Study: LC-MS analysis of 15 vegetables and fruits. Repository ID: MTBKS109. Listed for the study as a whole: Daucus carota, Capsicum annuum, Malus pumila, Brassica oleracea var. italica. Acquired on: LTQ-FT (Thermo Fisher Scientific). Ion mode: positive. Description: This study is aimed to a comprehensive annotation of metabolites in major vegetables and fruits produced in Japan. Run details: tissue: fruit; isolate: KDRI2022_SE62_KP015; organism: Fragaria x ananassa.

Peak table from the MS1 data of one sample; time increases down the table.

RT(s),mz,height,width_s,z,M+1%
3958,298.274,1.8e4,16,-,-
3958,250.209,3.9e3,19,-,-
3958,224.185,3.5e3,34,-,-
3965,394.901,8.8e3,27,-,-
3965,562.954,8.3e3,25,-,-
3965,363.292,6.6e3,52,-,-
3965,488.341,6.3e3,17,-,-
3968,611.603,5.4e3,34,-,-
3968,224.011,5.0e3,21,-,-
3968,239.212,4.3e3,17,-,-
3968,311.224,3.4e3,25,-,-
3972,469.331,2.5e4,38,-,-
3972,392.284,7.4e3,245,-,-
3972,673.645,5.4e3,43,-,-
3975,675.328,5.3e3,53,-,-
3975,316.283,4.1e3,21,-,-
3978,325.212,7.9e3,45,-,-
3978,397.221,7.2e3,60,-,-
3982,441.209,9.1e3,17,-,-
3982,272.221,6.9e3,15,-,-
3987,325.255,4.2e3,94,-,-
3989,392.228,4.7e3,41,-,-
3992,395.221,5.7e3,46,-,-
3992,255.195,3.1e3,23,-,-
3996,413.217,3.7e3,26,-,-
4001,195.087,7.2e3,72,-,-
4001,250.209,4.4e3,43,-,-
4005,675.749,2.5e4,123,-,-
4005,674.483,1.7e4,86,-,-
4005,841.125,8.9e3,37,-,-
4005,199.987,6.0e3,57,-,-
4010,298.273,3.3e4,18,-,-
4010,289.092,4.8e3,21,-,-
4013,967.408,9.3e3,32,-,-
4019,747.088,1.7e4,110,-,-
4022,620.326,9.2e3,16,-,-
4022,514.321,7.9e3,32,-,-
4030,485.326,2.1e4,16,1,44
4033,259.190,2.2e4,20,-,-
4033,503.337,1.6e4,16,-,-
